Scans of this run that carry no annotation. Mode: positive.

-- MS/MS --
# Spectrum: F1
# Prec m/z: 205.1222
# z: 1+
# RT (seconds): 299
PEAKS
113.9637, 7; 131.0490, 11; 145.0646, 26; 145.1010, 42
158.0724, 5; 163.0751, 14; 173.0959, 100; 174.0993, 9
176.0830, 6; 205.1220, 99

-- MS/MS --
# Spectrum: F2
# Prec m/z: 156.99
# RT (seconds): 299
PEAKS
74.9380, 29; 78.9975, 14; 92.9485, 9; 97.0079, 28
106.9922, 80; 115.9642, 100; 125.0026, 91; 133.9746, 18

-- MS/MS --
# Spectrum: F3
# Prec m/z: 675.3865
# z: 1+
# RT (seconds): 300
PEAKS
59.0498, 6; 70.0939, 4; 71.9572, 4; 105.0560, 4
123.1272, 4; 143.0464, 5; 157.0899, 4; 205.0471, 51
450.4725, 4; 493.2592, 4; 493.3248, 32; 494.3300, 9
675.3870, 100

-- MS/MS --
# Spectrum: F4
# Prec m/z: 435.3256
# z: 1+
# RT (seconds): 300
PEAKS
81.0703, 27; 83.0860, 19; 93.0701, 23; 95.0859, 72
105.0701, 22; 107.0859, 48; 109.1015, 40; 119.0855, 57
121.1013, 41; 133.1013, 40; 135.1166, 32; 145.1012, 47
147.1167, 35; 149.1322, 19; 159.1165, 44; 161.1323, 32
173.1320, 33; 175.1478, 37; 185.1326, 18; 187.1481, 39
189.1634, 50; 199.1485, 29; 201.1637, 100; 203.1794, 24
213.1632, 23; 215.1791, 18; 389.3192, 27; 435.3260, 35

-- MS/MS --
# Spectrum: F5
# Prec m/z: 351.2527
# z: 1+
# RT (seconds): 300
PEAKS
64.0457, 74; 67.0548, 39; 69.0704, 20; 79.0547, 43
81.0703, 56; 83.0859, 10; 91.0546, 29; 93.0703, 66
95.0859, 45; 105.0700, 53; 107.0857, 57; 109.1013, 21
119.0858, 63; 121.1011, 56; 131.0856, 35; 133.1012, 74
135.1169, 54; 145.1012, 32; 147.1169, 97; 149.1320, 34
159.1168, 34; 161.1322, 47; 171.1170, 20; 173.1325, 10
175.1477, 26; 185.1328, 11; 241.1951, 25; 259.2055, 100

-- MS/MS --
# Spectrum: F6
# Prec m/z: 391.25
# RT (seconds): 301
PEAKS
57.0706, 11; 71.0861, 13; 149.0233, 100; 150.0266, 6

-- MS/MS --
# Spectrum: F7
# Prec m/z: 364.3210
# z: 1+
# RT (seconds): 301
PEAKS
88.0761, 8; 91.0546, 100; 102.0917, 6; 118.0865, 5
242.2476, 13; 256.2632, 55; 257.2666, 5; 272.2581, 37
364.3207, 26

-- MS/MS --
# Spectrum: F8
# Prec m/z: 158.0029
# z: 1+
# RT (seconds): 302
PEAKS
55.9351, 13; 74.9381, 11; 76.9335, 6; 78.9975, 19
97.0080, 30; 102.0917, 5; 106.9922, 96; 115.9643, 29
117.9597, 22; 125.0026, 100; 128.9508, 18; 133.9747, 5
135.9453, 8; 146.9613, 5

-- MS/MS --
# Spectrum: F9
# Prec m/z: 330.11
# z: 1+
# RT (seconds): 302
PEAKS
268.2632, 10; 285.0752, 9; 296.0675, 13; 297.0710, 4
313.0703, 11; 314.0781, 100; 315.0815, 36

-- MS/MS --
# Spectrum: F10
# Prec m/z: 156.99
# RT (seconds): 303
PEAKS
74.9381, 30; 78.9975, 16; 92.9485, 9; 97.0080, 27
106.9922, 82; 115.9643, 100; 125.0026, 87; 133.9746, 17

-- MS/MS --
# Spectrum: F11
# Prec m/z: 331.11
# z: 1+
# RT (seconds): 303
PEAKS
269.2661, 6; 286.0787, 8; 297.0712, 13; 314.0751, 15
315.0815, 100; 316.0843, 25; 331.1074, 23

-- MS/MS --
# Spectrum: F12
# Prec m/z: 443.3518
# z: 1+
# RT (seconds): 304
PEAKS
81.0703, 43; 83.0860, 11; 95.0859, 86; 105.0702, 21
107.0860, 30; 109.1014, 57; 119.0856, 19; 121.1013, 41
123.1169, 40; 133.1013, 24; 135.1168, 47; 137.1326, 40
147.1169, 27; 149.1324, 34; 159.1161, 14; 161.1323, 32
163.1482, 42; 173.1323, 14; 175.1480, 97; 177.1638, 19
187.1485, 21; 189.1637, 100; 191.1793, 47; 199.1484, 19
201.1634, 22; 203.1799, 27; 217.1953, 24; 397.3454, 16

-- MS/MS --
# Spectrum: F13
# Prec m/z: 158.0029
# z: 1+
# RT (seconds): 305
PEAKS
55.9351, 13; 74.9381, 12; 76.9335, 7; 78.9975, 19
97.0079, 30; 102.0916, 5; 106.9922, 99; 115.9642, 30
117.9596, 24; 125.0026, 100; 128.9508, 18; 133.9745, 5
135.9453, 9; 146.9613, 4

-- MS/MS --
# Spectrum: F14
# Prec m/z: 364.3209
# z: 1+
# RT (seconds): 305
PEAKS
57.0705, 5; 88.0760, 8; 91.0546, 100; 92.0579, 4
102.0918, 4; 118.0865, 6; 242.2481, 13; 256.2633, 51
257.2668, 5; 272.2581, 29; 364.3206, 23

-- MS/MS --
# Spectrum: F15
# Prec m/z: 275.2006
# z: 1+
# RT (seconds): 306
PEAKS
55.0550, 21; 67.0548, 28; 69.0705, 29; 79.0547, 20
81.0704, 41; 83.0497, 23; 83.0859, 15; 91.0546, 34
93.0702, 38; 95.0859, 37; 105.0702, 60; 107.0858, 36
109.0650, 24; 109.1014, 15; 117.0702, 15; 119.0856, 52
121.0649, 23; 121.1015, 24; 131.0855, 40; 133.1011, 65
135.0804, 15; 135.1169, 17; 145.1011, 34; 147.1168, 61
149.0961, 17; 159.1167, 29; 257.1903, 21; 275.2003, 100

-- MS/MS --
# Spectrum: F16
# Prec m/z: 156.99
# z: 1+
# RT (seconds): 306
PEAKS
74.9381, 30; 78.9976, 13; 92.9485, 9; 97.0080, 22
106.9922, 71; 115.9643, 100; 125.0026, 75; 133.9747, 17

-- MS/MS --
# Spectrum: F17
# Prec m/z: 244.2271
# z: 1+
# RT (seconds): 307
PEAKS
57.0706, 16; 62.0607, 100; 71.0861, 9; 81.0703, 4
85.1016, 6; 95.0859, 8; 109.1014, 5; 210.8835, 4
226.2159, 5; 227.2005, 13

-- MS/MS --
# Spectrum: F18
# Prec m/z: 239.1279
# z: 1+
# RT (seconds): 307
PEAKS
57.0705, 16; 83.0861, 9; 89.0601, 7; 95.0858, 5
137.0598, 27; 151.1120, 5; 165.0549, 20; 165.1278, 5
175.1119, 6; 193.1223, 100; 194.1260, 10; 221.1172, 70
222.1203, 8

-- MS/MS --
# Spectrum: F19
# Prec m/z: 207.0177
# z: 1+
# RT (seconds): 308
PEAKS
93.0704, 5; 115.9643, 100; 133.1014, 4; 133.9747, 18
174.9848, 5; 184.9692, 27; 189.1638, 4

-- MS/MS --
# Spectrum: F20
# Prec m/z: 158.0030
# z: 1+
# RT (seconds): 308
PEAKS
55.9351, 13; 74.9381, 13; 76.9335, 8; 78.9975, 18
92.9485, 5; 97.0079, 31; 102.0916, 5; 106.9922, 99
115.9642, 36; 117.9596, 27; 125.0026, 100; 128.9508, 16
133.9746, 6; 135.9454, 8; 135.9699, 4; 146.9612, 5

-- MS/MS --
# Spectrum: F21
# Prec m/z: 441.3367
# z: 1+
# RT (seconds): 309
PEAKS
57.0706, 10; 69.0705, 16; 81.0704, 68; 83.0860, 15
85.0653, 11; 95.0859, 98; 107.0858, 11; 109.1014, 44
119.0856, 8; 121.1013, 16; 123.1169, 47; 133.1012, 8
135.1168, 14; 137.1325, 100; 145.1013, 8; 149.1325, 13
159.1167, 9; 173.1323, 9; 177.1272, 9; 185.1325, 10
187.1483, 10; 191.1793, 9; 199.1481, 15; 201.1272, 9
215.1430, 18; 217.1585, 8; 223.1325, 8; 227.1794, 9

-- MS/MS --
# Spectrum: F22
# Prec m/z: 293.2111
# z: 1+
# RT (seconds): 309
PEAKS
55.0550, 13; 57.0705, 18; 67.0548, 30; 69.0705, 24
79.0550, 10; 81.0704, 33; 83.0498, 9; 83.0859, 22
85.0652, 12; 91.0547, 11; 93.0701, 23; 95.0494, 12
95.0861, 29; 105.0702, 32; 107.0858, 33; 109.1016, 20
119.0859, 23; 121.1014, 28; 131.0856, 8; 133.1013, 24
135.0806, 12; 137.0961, 8; 145.1014, 20; 147.1170, 21
151.1116, 20; 159.1169, 11; 275.2003, 32; 293.2101, 100

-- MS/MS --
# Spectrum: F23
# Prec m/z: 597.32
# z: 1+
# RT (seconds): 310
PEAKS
64.0421, 5; 116.9718, 4; 311.0786, 8; 323.0787, 5
478.2490, 13; 497.2195, 42; 498.2259, 30; 499.2329, 4
513.2508, 73; 514.2545, 13; 515.2330, 11; 531.2617, 100
532.2645, 18; 533.2769, 8

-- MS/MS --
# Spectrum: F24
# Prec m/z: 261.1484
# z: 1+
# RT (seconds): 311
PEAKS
85.0653, 23; 107.0857, 4; 131.0858, 5; 145.1012, 9
155.0854, 6; 157.1011, 5; 159.0800, 4; 171.1167, 17
173.1326, 20; 177.0906, 7; 197.1326, 19; 199.1483, 15
215.1431, 100; 215.1786, 6; 216.1464, 12; 243.1383, 8

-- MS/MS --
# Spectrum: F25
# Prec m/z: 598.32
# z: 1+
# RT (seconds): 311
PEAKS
116.9724, 7; 311.0793, 10; 323.0795, 9; 497.2200, 50
498.2254, 52; 499.2220, 31; 500.2228, 12; 513.2506, 66
514.2546, 47; 515.2454, 50; 516.2336, 5; 517.2243, 4
531.2619, 100; 532.2654, 76; 533.2599, 57; 534.2798, 6
535.2714, 6

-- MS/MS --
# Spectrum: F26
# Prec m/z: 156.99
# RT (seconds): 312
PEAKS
74.9381, 29; 78.9975, 11; 92.9485, 9; 97.0080, 19
106.9922, 63; 115.9643, 100; 125.0026, 63; 133.9746, 17

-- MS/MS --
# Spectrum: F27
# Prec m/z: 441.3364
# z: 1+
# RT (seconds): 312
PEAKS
57.0706, 12; 69.0705, 14; 81.0703, 72; 83.0861, 12
85.0651, 11; 93.0703, 7; 95.0859, 89; 107.0859, 10
109.1014, 42; 119.0858, 7; 121.1012, 17; 123.1169, 44
133.1012, 9; 135.1168, 11; 137.1324, 100; 147.1172, 11
149.1322, 13; 159.1167, 10; 173.1321, 10; 177.1270, 11
185.1324, 8; 187.1483, 9; 199.1483, 12; 201.1272, 10
215.1429, 19; 217.1588, 9; 223.1331, 7; 227.1795, 7

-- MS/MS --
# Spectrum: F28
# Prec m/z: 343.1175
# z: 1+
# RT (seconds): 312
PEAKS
240.2319, 5; 310.0833, 18; 313.0702, 37; 314.0739, 4
327.0856, 6; 328.0578, 7; 328.0935, 78; 329.0971, 10
343.1173, 100

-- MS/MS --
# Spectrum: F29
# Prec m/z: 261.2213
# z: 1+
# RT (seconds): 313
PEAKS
55.0549, 14; 67.0549, 46; 69.0705, 18; 79.0548, 53
81.0704, 74; 83.0860, 14; 91.0546, 20; 93.0703, 100
95.0859, 63; 105.0702, 23; 107.0858, 85; 109.1014, 33
119.0857, 26; 121.1013, 92; 131.0856, 19; 133.1012, 27
135.1168, 81; 145.1011, 27; 147.1168, 26; 149.1325, 70
159.1167, 22; 161.1324, 30; 163.1480, 56; 173.1324, 25
177.1636, 16; 187.1481, 17; 243.2107, 62; 261.2212, 65

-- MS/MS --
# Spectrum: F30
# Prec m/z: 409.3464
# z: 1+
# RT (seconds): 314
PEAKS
69.0705, 41; 81.0704, 77; 93.0703, 17; 95.0859, 100
97.0650, 12; 105.0702, 17; 107.0858, 34; 109.1015, 49
119.0857, 24; 121.1014, 35; 123.1169, 41; 133.1014, 25
135.1169, 26; 137.1325, 98; 145.1011, 22; 147.1168, 22
149.1323, 21; 159.1167, 19; 161.1326, 27; 163.1482, 18
173.1322, 15; 175.1479, 18; 185.1323, 14; 187.1481, 25
189.1634, 13; 201.1636, 16; 213.1633, 12; 409.3471, 22

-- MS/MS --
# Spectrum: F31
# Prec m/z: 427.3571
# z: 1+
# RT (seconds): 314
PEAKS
63.9702, 30; 69.0705, 27; 81.0704, 89; 93.0703, 20
95.0859, 100; 97.0651, 27; 105.0701, 19; 107.0858, 32
109.1015, 60; 119.0856, 21; 121.1013, 41; 123.1169, 39
133.1013, 23; 135.1169, 40; 137.1325, 77; 145.1012, 17
147.1168, 29; 149.1324, 32; 159.1169, 21; 161.1325, 27
163.1479, 26; 175.1484, 20; 177.1640, 18; 187.1480, 18
191.1796, 20; 201.1633, 18; 205.1584, 23; 409.3474, 17

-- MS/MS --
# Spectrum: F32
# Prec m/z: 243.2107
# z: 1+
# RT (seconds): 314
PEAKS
62.0607, 9; 67.0549, 13; 69.0705, 7; 79.0548, 6
81.0704, 20; 91.0545, 10; 93.0703, 10; 95.0859, 21
105.0702, 12; 107.0857, 12; 109.1015, 19; 117.0702, 6
119.0857, 16; 121.1013, 20; 123.1171, 8; 131.0856, 22
133.1011, 24; 135.1169, 18; 145.1012, 25; 147.1169, 33
149.1323, 11; 159.1168, 25; 161.1324, 39; 173.1324, 35
175.1481, 10; 187.1480, 26; 201.1640, 11; 243.2107, 100

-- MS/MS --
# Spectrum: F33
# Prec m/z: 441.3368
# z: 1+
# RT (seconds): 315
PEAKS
67.0547, 11; 69.0704, 16; 81.0704, 71; 83.0860, 13
93.0702, 15; 95.0859, 100; 107.0859, 22; 109.1015, 49
119.0856, 16; 121.1014, 25; 123.1168, 44; 133.1010, 15
135.1167, 23; 137.1324, 94; 145.1011, 14; 147.1172, 21
149.1322, 20; 159.1168, 18; 161.1324, 12; 163.1480, 12
171.1173, 11; 173.1324, 15; 177.1272, 11; 187.1474, 18
189.1636, 10; 199.1482, 17; 201.1268, 10; 215.1425, 18

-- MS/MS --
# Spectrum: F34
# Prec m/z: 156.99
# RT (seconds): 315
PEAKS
74.9381, 30; 78.9975, 13; 92.9485, 9; 97.0079, 22
106.9922, 71; 115.9643, 100; 125.0026, 71; 133.9746, 15

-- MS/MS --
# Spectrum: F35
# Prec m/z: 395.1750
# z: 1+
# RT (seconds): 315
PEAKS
98.0968, 100; 182.1540, 14; 311.1170, 52; 312.1183, 5

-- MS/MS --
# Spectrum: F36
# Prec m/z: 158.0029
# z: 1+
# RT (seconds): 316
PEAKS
55.9351, 11; 74.9381, 15; 76.9335, 9; 78.9976, 18
92.9485, 5; 97.0080, 31; 102.0917, 5; 106.9922, 98
115.9643, 39; 117.9597, 30; 125.0026, 100; 128.9508, 16
133.9747, 7; 135.9454, 7; 135.9700, 5

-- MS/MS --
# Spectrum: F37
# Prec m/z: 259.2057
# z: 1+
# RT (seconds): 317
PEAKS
55.0549, 11; 67.0550, 11; 69.0705, 12; 81.0704, 16
83.0860, 9; 91.0548, 15; 93.0703, 12; 95.0860, 17
105.0702, 46; 107.0859, 11; 117.0700, 34; 119.0858, 42
121.1014, 11; 129.0701, 17; 131.0856, 39; 133.1012, 57
143.0855, 27; 145.1012, 39; 147.1168, 44; 157.1012, 23
159.1168, 100; 161.1324, 20; 171.1169, 30; 173.1326, 65
185.1323, 45; 199.1480, 28; 241.1953, 20; 259.2056, 48

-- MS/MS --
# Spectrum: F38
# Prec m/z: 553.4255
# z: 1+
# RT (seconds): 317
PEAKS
55.0549, 42; 67.0549, 61; 69.0705, 52; 79.0548, 28
81.0704, 84; 83.0860, 32; 93.0704, 43; 95.0859, 100
105.0703, 30; 107.0858, 51; 109.1014, 44; 119.0857, 60
121.1013, 39; 131.0856, 45; 133.1013, 40; 143.0856, 36
145.1012, 62; 147.1167, 37; 157.1013, 47; 159.1169, 56
171.1166, 53; 173.1327, 42; 183.1171, 29; 185.1325, 46
197.1327, 26; 199.1482, 32; 213.1640, 31; 553.4246, 38

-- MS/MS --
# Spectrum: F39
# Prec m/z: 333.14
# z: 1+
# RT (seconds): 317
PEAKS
131.0002, 29; 140.9845, 25; 143.0002, 18; 155.0003, 19
157.0156, 19; 165.0205, 12; 167.0001, 16; 169.0160, 27
170.9948, 21; 174.9900, 68; 177.0206, 25; 181.0156, 16
183.0312, 16; 185.0105, 49; 189.0056, 83; 191.0364, 19
193.0158, 11; 197.0104, 14; 199.0262, 33; 201.0056, 16
203.0210, 26; 205.0519, 14; 209.0111, 15; 211.0267, 12
215.0210, 19; 223.0262, 12; 315.1629, 100; 316.1663, 14

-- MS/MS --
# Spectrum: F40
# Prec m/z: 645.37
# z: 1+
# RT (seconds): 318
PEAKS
169.0162, 21; 170.9949, 22; 174.9902, 70; 177.0211, 22
183.0313, 14; 185.0109, 55; 189.0055, 100; 191.0367, 20
197.0110, 20; 199.0262, 52; 201.0051, 21; 203.0209, 43
205.0524, 21; 209.0103, 14; 211.0265, 24; 215.0213, 28
219.0680, 16; 223.0264, 22; 225.0423, 25; 233.0833, 16
235.0263, 15; 237.0417, 24; 263.0572, 16; 265.0730, 17
277.0728, 22; 330.1223, 20; 331.1241, 16; 333.1363, 67

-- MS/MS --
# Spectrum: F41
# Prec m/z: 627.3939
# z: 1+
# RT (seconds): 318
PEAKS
315.1629, 82; 316.1667, 8; 333.1736, 100; 334.1770, 11
351.1838, 16

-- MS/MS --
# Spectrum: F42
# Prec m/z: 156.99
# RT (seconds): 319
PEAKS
74.9381, 30; 78.9976, 11; 92.9485, 9; 97.0080, 18
106.9923, 58; 115.9643, 100; 125.0026, 60; 133.9747, 18

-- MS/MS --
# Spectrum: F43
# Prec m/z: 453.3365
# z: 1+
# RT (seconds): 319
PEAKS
81.0704, 43; 93.0700, 40; 95.0859, 95; 105.0700, 41
107.0857, 83; 109.1014, 67; 119.0856, 88; 121.1012, 88
123.1170, 32; 133.1011, 58; 135.1165, 59; 137.0961, 45
145.1013, 66; 147.1163, 58; 149.1324, 43; 159.1166, 55
161.1322, 46; 171.1165, 25; 173.1323, 51; 175.1477, 54
177.1638, 25; 185.1325, 27; 187.1485, 59; 189.1635, 57
199.1476, 31; 201.1637, 100; 203.1796, 50; 215.1793, 39

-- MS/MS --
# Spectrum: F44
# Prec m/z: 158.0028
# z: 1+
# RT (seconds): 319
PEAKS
55.9351, 11; 74.9381, 17; 76.9335, 10; 78.9976, 17
92.9485, 5; 97.0080, 30; 102.0917, 5; 106.9922, 96
115.9643, 45; 117.9597, 31; 125.0027, 100; 128.9509, 14
133.9747, 7; 135.9455, 7; 135.9700, 6

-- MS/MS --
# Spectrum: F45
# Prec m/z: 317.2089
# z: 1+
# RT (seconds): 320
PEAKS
57.0705, 21; 60.0451, 19; 69.0708, 21; 81.0703, 25
88.0759, 50; 93.0707, 25; 95.0859, 35; 106.0865, 35
107.0858, 18; 109.1011, 22; 121.1015, 17; 133.1013, 21
145.1005, 16; 159.1175, 14; 161.1323, 16; 163.1113, 16
166.1465, 15; 173.1327, 16; 215.1427, 26; 249.1416, 14
271.2047, 19; 298.3134, 20; 317.2077, 100

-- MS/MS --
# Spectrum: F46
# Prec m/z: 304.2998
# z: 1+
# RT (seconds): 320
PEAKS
58.0658, 37; 91.0546, 100; 92.0579, 4; 212.2371, 60
213.2408, 6; 304.2996, 73

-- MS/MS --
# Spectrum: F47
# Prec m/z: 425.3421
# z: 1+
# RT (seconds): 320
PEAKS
69.0705, 21; 81.0704, 63; 83.0859, 20; 93.0703, 35
95.0859, 100; 105.0702, 29; 107.0858, 56; 109.1015, 62
119.0858, 44; 121.1013, 63; 123.1171, 44; 131.0855, 19
133.1013, 67; 135.1168, 51; 137.1324, 22; 145.1011, 31
147.1167, 82; 149.1324, 36; 159.1171, 39; 161.1324, 90
163.1478, 26; 173.1329, 19; 175.1480, 33; 187.1479, 23
189.1633, 37; 191.1790, 37; 203.1789, 25; 217.1948, 29

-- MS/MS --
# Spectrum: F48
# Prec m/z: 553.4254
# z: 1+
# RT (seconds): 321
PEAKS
55.0549, 32; 67.0549, 65; 69.0705, 43; 81.0704, 87
93.0703, 53; 95.0860, 100; 105.0702, 42; 107.0858, 51
109.1015, 55; 119.0857, 53; 121.1013, 40; 131.0857, 40
133.1013, 58; 135.1169, 33; 143.0854, 41; 145.1012, 70
147.1168, 42; 157.1010, 55; 159.1168, 67; 171.1169, 58
173.1324, 49; 183.1164, 30; 185.1325, 50; 187.1482, 30
197.1324, 34; 199.1482, 43; 213.1640, 31; 553.4262, 40

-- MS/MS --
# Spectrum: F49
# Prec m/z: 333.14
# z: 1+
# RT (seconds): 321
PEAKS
131.0002, 32; 140.9845, 25; 143.0002, 25; 155.0002, 25
157.0158, 21; 167.0000, 21; 169.0159, 33; 170.9949, 25
174.9901, 72; 177.0208, 28; 179.0360, 12; 181.0157, 21
182.9948, 17; 183.0315, 19; 185.0107, 57; 189.0056, 100
191.0366, 24; 197.0107, 16; 199.0264, 31; 201.0054, 20
203.0208, 28; 205.0518, 14; 207.0316, 12; 209.0110, 17
211.0266, 14; 215.0210, 15; 223.0261, 14; 315.1630, 86

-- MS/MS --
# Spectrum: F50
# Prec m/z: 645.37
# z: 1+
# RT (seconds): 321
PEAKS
169.0157, 15; 170.9953, 27; 174.9897, 52; 177.0207, 22
185.0108, 53; 189.0055, 100; 191.0365, 20; 197.0109, 15
199.0264, 44; 203.0209, 53; 205.0524, 19; 207.0685, 13
209.0106, 19; 211.0270, 23; 213.0423, 16; 215.0209, 28
219.0681, 14; 223.0267, 20; 233.0840, 15; 237.0422, 22
249.0413, 21; 251.0581, 16; 263.0575, 24; 265.0735, 14
277.0732, 20; 331.1288, 17; 332.1378, 18; 333.1363, 81

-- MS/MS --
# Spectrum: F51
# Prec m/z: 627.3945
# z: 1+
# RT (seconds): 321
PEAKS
64.0421, 4; 315.1628, 95; 316.1659, 8; 333.1735, 100
334.1766, 11; 351.1838, 16

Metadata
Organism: Euphorbiaceae
Acquired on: Q-Exactive Plus
Preparation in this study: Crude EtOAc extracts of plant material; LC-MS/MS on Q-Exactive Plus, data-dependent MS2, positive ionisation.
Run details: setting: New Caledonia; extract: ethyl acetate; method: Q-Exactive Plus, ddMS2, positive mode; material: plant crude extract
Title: New Caledonian Euphorbiaceae part2
